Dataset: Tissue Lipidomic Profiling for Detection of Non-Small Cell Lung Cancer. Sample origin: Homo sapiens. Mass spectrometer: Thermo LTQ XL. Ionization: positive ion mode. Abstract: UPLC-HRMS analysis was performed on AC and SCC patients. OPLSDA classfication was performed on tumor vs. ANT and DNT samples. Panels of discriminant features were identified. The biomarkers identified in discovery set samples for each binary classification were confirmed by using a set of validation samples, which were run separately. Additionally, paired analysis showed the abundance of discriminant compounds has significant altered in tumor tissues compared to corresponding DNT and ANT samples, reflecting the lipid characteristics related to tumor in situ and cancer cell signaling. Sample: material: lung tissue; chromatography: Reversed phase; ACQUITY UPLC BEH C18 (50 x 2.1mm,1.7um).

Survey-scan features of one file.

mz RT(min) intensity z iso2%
787.486 8.44 1.9e6 - -
787.702 8.44 1.6e6 - -
196.647 8.46 4.8e6 2 -
383.330 8.46 1.1e6 - -
835.605 8.48 2.0e6 - -
184.068 8.48 1.2e6 - -
546.525 8.48 1.1e6 - -
809.590 8.50 4.2e6 - -
787.666 8.50 4.0e6 - -
824.613 8.50 2.5e6 - -
798.599 8.50 1.5e6 - -
763.536 8.50 1.5e6 - -
786.482 8.52 3.0e6 - -
184.078 8.52 1.0e6 - -
787.527 8.54 4.4e6 - -
834.602 8.54 3.6e6 - -
785.997 8.54 2.8e6 1 -
887.564 8.54 2.5e6 - -
551.503 8.54 2.4e6 - -
791.614 8.54 1.4e6 - -
569.568 8.54 1.1e6 - -
808.584 8.56 6.1e6 - -
662.569 8.56 1.2e6 - -
749.622 8.56 1.0e6 - -
280.263 8.56 9.7e5 - -
762.530 8.58 2.8e6 - -
764.638 8.58 1.4e6 - -
825.619 8.58 1.4e6 - -
772.583 8.60 4.8e6 - -
812.545 8.62 7.6e6 1 -
693.525 8.62 5.8e6 - -
706.540 8.62 4.8e6 1 -
728.602 8.62 3.2e6 1 -
905.594 8.62 2.5e6 - -
658.541 8.62 2.0e6 - -
682.485 8.62 1.9e6 - -
786.013 8.62 1.8e6 - -
284.295 8.62 9.1e5 - -
764.541 8.63 7.3e6 1 -
787.188 8.63 1.6e6 - -
880.588 8.63 1.5e6 - -
703.543 8.63 1.2e6 - -
548.541 8.63 9.8e5 - -
799.630 8.65 2.3e6 - -
836.547 8.65 9.2e5 - -
151.061 8.65 7.5e5 - -
694.529 8.67 2.0e6 - -
741.551 8.67 1.9e6 - -
740.519 8.67 1.8e6 - -
758.601 8.71 2.2e6 1 -
608.540 8.71 1.2e6 - -
735.118 8.71 9.2e5 - -
714.540 8.71 8.5e5 - -
577.518 8.75 7.2e6 - -
125.000 8.75 5.3e6 - -
628.537 8.77 3.9e6 - -
452.322 8.79 1.3e6 - -
502.293 8.79 1.1e6 - -
578.522 8.81 4.0e6 - -
762.532 8.81 1.3e6 - -
736.630 8.83 1.5e6 - -
688.527 8.83 1.3e6 - -
179.641 8.83 9.9e5 - -
872.655 8.85 9.8e5 - -
534.524 8.88 2.7e6 1 -
662.570 8.88 1.3e6 - -
522.515 8.88 9.1e5 - -
627.533 8.90 8.6e6 - -
552.535 8.90 3.4e6 1 -
584.562 8.92 1.2e6 - -
192.135 8.92 8.7e5 - -
795.572 8.94 3.5e6 - -
256.263 8.94 1.2e6 - -
719.513 8.96 9.3e5 - -
815.625 9.04 8.9e6 1 -
845.672 9.04 9.1e5 - -
137.046 9.04 8.4e5 - -
785.651 9.06 4.1e6 - -
835.667 9.06 2.6e6 1 -
808.619 9.06 9.2e5 - -
848.651 9.08 1.2e6 - -
608.559 9.08 1.1e6 - -
638.571 9.08 8.3e5 - -
765.644 9.10 9.8e5 - -
688.200 9.11 1.7e6 - -
790.482 9.11 1.7e6 - -
197.637 9.11 1.0e6 - -
564.535 9.11 6.9e5 - -
836.671 9.13 8.2e5 - -
121.122 9.15 8.6e6 - -
760.657 9.15 2.2e6 - -
906.603 9.15 8.5e5 - -
798.658 9.17 3.4e6 - -
724.601 9.17 2.2e6 - -
824.612 9.19 5.2e6 1 -
805.668 9.19 1.1e6 - -
797.654 9.23 6.5e6 - -
714.542 9.25 2.8e6 1 -
803.662 9.27 4.3e6 - -
799.659 9.27 1.1e6 - -
635.543 9.29 5.6e6 - -
777.644 9.29 4.0e6 - -
747.555 9.29 2.3e6 - -
760.512 9.29 1.5e6 - -
771.637 9.31 4.0e6 - -
890.680 9.31 1.4e6 - -
180.145 9.31 1.2e6 - -
629.546 9.31 9.0e5 - -
721.122 9.33 8.0e5 - -
866.653 9.34 9.3e5 - -
603.533 9.36 8.5e6 - -
512.313 9.36 1.3e6 - -
530.324 9.38 1.8e6 - -
826.624 9.38 1.1e6 - -
767.541 9.38 7.0e5 - -
778.648 9.40 2.4e6 - -
846.635 9.40 1.2e6 - -
643.529 9.40 9.2e5 - -
186.899 9.40 7.3e5 - -
617.513 9.42 1.3e6 - -
746.513 9.42 7.2e5 - -
661.558 9.44 5.6e6 - -
604.537 9.44 3.9e6 - -
818.579 9.44 2.8e6 - -
280.263 9.44 8.9e5 - -
137.046 9.44 8.2e5 - -
831.685 9.46 4.5e6 1 -
186.649 9.46 1.4e6 - -
522.597 9.46 1.1e6 - -
749.533 9.46 9.2e5 - -
524.540 9.46 8.9e5 - -
226.120 9.48 1.1e6 - -
717.591 9.50 9.6e5 - -
905.595 9.52 1.2e6 - -
914.610 9.52 1.0e6 - -
817.577 9.54 8.5e6 - -
804.573 9.54 6.7e6 1 21
804.665 9.54 2.8e6 - -
790.619 9.54 2.5e6 - -
812.676 9.54 2.1e6 - -
839.563 9.54 1.3e6 - -
228.196 9.54 1.3e6 - -
738.624 9.54 1.1e6 - -
551.503 9.54 9.3e5 - -
518.494 9.54 8.3e5 - -
808.621 9.56 2.6e6 1 -
256.263 9.56 9.1e5 - -
310.310 9.56 7.7e5 - -
199.152 9.56 7.2e5 - -
102.092 9.58 3.8e6 - -
122.081 9.58 1.7e6 - -
757.587 9.58 9.3e5 - -
849.655 9.59 8.7e6 1 -
631.565 9.59 1.9e6 - -
803.626 9.59 1.1e6 - -
835.601 9.59 9.4e5 - -
740.521 9.59 8.8e5 - -
814.560 9.61 6.7e6 1 -
842.589 9.61 6.0e6 - -
883.609 9.61 1.4e6 - -
827.630 9.61 7.4e5 - -
733.592 9.63 4.4e6 - -
781.589 9.63 3.6e6 - -
789.548 9.63 3.6e6 - -
341.305 9.63 3.2e6 - -
764.555 9.63 2.3e6 - -
716.522 9.63 1.6e6 - -
550.556 9.63 1.2e6 - -
551.558 9.63 9.1e5 - -
275.258 9.63 7.2e5 - -
802.621 9.65 3.6e6 - -
766.537 9.65 1.7e6 - -
764.640 9.65 1.7e6 1 -
383.331 9.65 1.4e6 - -
862.630 9.65 1.4e6 - -
717.590 9.65 1.3e6 - -
385.350 9.65 1.1e6 - -
756.550 9.65 9.4e5 - -
184.077 9.65 8.5e5 - -
284.294 9.65 7.4e5 - -
838.560 9.67 2.7e6 1 -
686.571 9.67 2.5e6 - -
693.525 9.67 1.5e6 - -
630.554 9.67 1.4e6 - -
906.601 9.67 1.2e6 - -
741.560 9.67 8.8e5 - -
149.023 9.67 8.0e5 - -
810.660 9.69 1.8e6 - -
765.560 9.69 1.3e6 - -
370.355 9.69 1.1e6 - -
118.086 9.69 1.1e6 - -
274.274 9.69 1.1e6 - -
844.653 9.69 1.0e6 - -
843.593 9.71 2.9e6 1 -
786.524 9.71 2.2e6 - -
629.549 9.71 1.9e6 - -
905.592 9.71 9.3e5 - -
783.573 9.73 6.5e6 - -
743.576 9.73 1.8e6 - -
826.630 9.73 1.3e6 - -
863.634 9.73 8.8e5 - -
732.585 9.75 5.1e6 - -
645.560 9.75 1.3e6 - -
678.582 9.75 1.2e6 - -
759.607 9.75 1.1e6 - -
687.574 9.75 1.1e6 - -
677.530 9.77 8.9e6 - -
864.647 9.77 4.5e6 1 20
801.650 9.77 2.6e6 - -
716.557 9.77 1.4e6 - -
773.582 9.77 1.3e6 - -
786.503 9.77 1.0e6 - -
712.587 9.77 7.9e5 - -
665.583 9.77 6.7e5 - -
313.273 9.79 3.2e6 1 -
452.322 9.79 1.7e6 - -
114.092 9.79 1.2e6 - -
552.534 9.79 1.0e6 - -
384.347 9.81 4.2e6 - -
369.351 9.81 3.6e6 - -
758.603 9.81 2.8e6 - -
944.753 9.81 1.2e6 - -
775.544 9.83 1.5e6 - -
613.554 9.83 1.3e6 - -
600.520 9.83 8.2e5 - -
678.533 9.85 3.2e6 - -
615.496 9.85 1.1e6 - -
576.507 9.85 1.0e6 - -
875.670 9.85 9.6e5 - -
802.653 9.86 1.6e6 - -
554.551 9.86 1.0e6 - -
774.541 9.88 3.0e6 - -
796.579 9.88 2.5e6 - -
354.336 9.88 8.7e5 - -
772.578 9.92 6.7e6 - -
337.273 9.92 2.3e6 - -
758.627 9.92 1.3e6 - -
340.293 9.92 1.2e6 - -
149.023 9.92 7.5e5 - -
654.580 9.92 7.0e5 - -
612.543 9.94 4.9e6 - -
752.487 9.94 3.7e6 1 -
575.503 9.94 1.9e6 - -
601.519 9.94 1.5e6 - -
838.559 9.94 1.1e6 - -
752.007 9.94 9.0e5 - -
454.293 9.94 8.7e5 - -
296.258 9.94 7.7e5 - -
847.689 9.96 7.3e6 - -
361.273 9.96 2.1e6 - -
626.536 9.96 1.7e6 - -
682.612 9.96 1.1e6 - -
463.301 9.96 7.6e5 - -
780.631 9.96 6.9e5 - -
664.602 9.98 6.8e5 - -
753.114 10.00 1.1e6 - -
294.315 10.00 6.9e5 - -
502.292 10.02 6.2e6 1 -
480.308 10.02 5.0e6 1 -
188.137 10.02 2.1e6 - -
810.634 10.02 1.9e6 1 -
392.292 10.02 1.5e6 - -
874.668 10.02 1.3e6 - -
753.129 10.02 1.2e6 - -
619.529 10.02 1.1e6 - -
684.531 10.02 8.7e5 - -
356.352 10.02 7.8e5 - -
848.692 10.04 4.0e6 1 -
339.289 10.04 3.9e6 - -
484.282 10.04 3.8e6 1 -
175.633 10.04 1.0e6 - -
188.388 10.04 9.9e5 - -
561.524 10.06 6.0e6 1 -
735.604 10.06 2.9e6 - -
364.261 10.06 1.4e6 - -
137.046 10.06 1.0e6 - -
748.642 10.06 8.1e5 - -
518.494 10.06 7.1e5 - -
824.651 10.08 6.8e6 1 14
269.211 10.08 7.3e5 - -
318.300 10.08 6.9e5 - -
732.588 10.10 6.2e6 - -
821.672 10.10 3.0e6 1 -
550.547 10.10 1.8e6 - -
462.297 10.13 2.8e6 1 -
1081.743 10.13 9.4e5 - -
773.584 10.15 9.6e5 - -
264.268 10.15 9.4e5 - -
167.013 10.15 7.8e5 - -
820.654 10.17 1.9e6 - -
774.564 10.19 6.1e6 1 -
763.167 10.21 1.6e6 - -
830.592 10.21 8.4e5 - -
190.647 10.23 2.8e6 - -
190.898 10.23 1.3e6 - -
679.546 10.25 1.2e6 - -
743.538 10.25 8.1e5 - -
762.022 10.27 1.7e6 - -
1132.770 10.27 1.6e6 - -
1080.740 10.27 1.3e6 - -
762.528 10.29 5.6e6 1 -
652.549 10.29 8.7e5 - -
804.571 10.31 6.6e6 - -
766.612 10.31 5.0e6 - -
596.598 10.31 2.1e6 1 -
189.906 10.31 1.2e6 - -
700.527 10.31 7.9e5 - -
125.000 10.33 5.5e6 - -
720.547 10.33 1.1e6 - -
864.647 10.35 3.1e6 - -
159.042 10.35 3.0e6 - -
706.564 10.35 1.9e6 - -
185.057 10.36 2.7e6 - -
788.678 10.38 6.0e6 - -
788.498 10.38 2.1e6 - -
789.223 10.38 1.8e6 - -
826.631 10.38 1.0e6 - -
805.579 10.40 2.8e6 - -
185.077 10.42 2.8e6 - -
593.570 10.44 2.0e6 - -
587.540 10.44 1.2e6 - -
613.556 10.44 8.2e5 - -
197.151 10.48 3.5e6 - -
789.014 10.48 9.4e5 - -
660.572 10.48 7.9e5 - -
815.677 10.50 3.3e6 - -
789.682 10.50 1.8e6 - -
197.402 10.50 1.7e6 - -
655.565 10.50 1.5e6 - -
226.120 10.50 1.3e6 - -
818.682 10.50 7.5e5 - -
788.715 10.52 3.4e6 1 -
776.582 10.52 3.3e6 - -
618.582 10.56 2.0e6 - -
789.522 10.56 1.7e6 - -
789.205 10.56 1.6e6 - -
203.165 10.56 8.9e5 - -
574.555 10.58 2.7e6 - -
788.010 10.58 2.1e6 2 -
799.594 10.60 2.3e6 - -
641.591 10.60 9.5e5 - -
576.570 10.60 9.4e5 - -
600.572 10.62 1.6e6 - -
793.630 10.62 1.2e6 - -
733.590 10.62 8.4e5 - -
970.718 10.65 3.5e6 1 30
184.078 10.65 1.1e6 - -
125.000 10.67 5.2e6 - -
846.670 10.67 2.9e6 - -
788.736 10.67 1.6e6 - -
597.600 10.67 7.7e5 - -
702.576 10.67 7.5e5 - -
202.914 10.69 1.7e6 - -
788.029 10.69 1.4e6 - -
820.621 10.69 1.2e6 - -
817.641 10.71 3.2e6 - -
706.537 10.71 1.3e6 - -
826.570 10.73 1.2e6 - -
561.524 10.73 1.1e6 - -
781.623 10.73 8.5e5 - -
601.575 10.73 7.8e5 - -
622.613 10.75 1.2e6 - -
818.681 10.77 1.4e6 - -
604.538 10.77 1.2e6 - -
739.546 10.77 8.9e5 - -
788.457 10.77 7.5e5 - -
592.566 10.79 3.5e6 - -
868.605 10.79 2.5e6 1 -
645.562 10.79 1.2e6 - -
665.606 10.79 1.1e6 - -
892.606 10.79 9.5e5 - -
818.643 10.79 8.6e5 - -
723.600 10.79 6.8e5 - -
648.556 10.81 1.5e6 - -
890.662 10.81 1.2e6 - -
613.556 10.81 1.0e6 - -
619.585 10.81 9.8e5 - -
604.602 10.81 8.5e5 - -
184.069 10.81 7.9e5 - -
749.618 10.83 1.2e6 - -
817.679 10.85 2.4e6 - -
800.645 10.85 1.8e6 - -
748.531 10.85 6.7e5 - -
810.635 10.87 1.5e6 - -
354.337 10.87 9.2e5 - -
256.263 10.87 8.6e5 - -
811.036 10.87 7.3e5 - -
151.061 10.87 7.0e5 - -
731.576 10.89 5.6e6 - -
102.092 10.89 3.9e6 - -
789.235 10.89 7.7e5 - -
118.065 10.89 7.0e5 - -
834.653 10.90 1.6e6 - -
660.553 10.90 1.2e6 - -
171.149 10.90 6.8e5 - -
751.546 10.92 2.5e6 - -
811.565 10.92 9.5e5 - -
144.102 10.92 7.9e5 - -
184.077 10.92 7.6e5 - -
766.540 10.92 6.8e5 - -
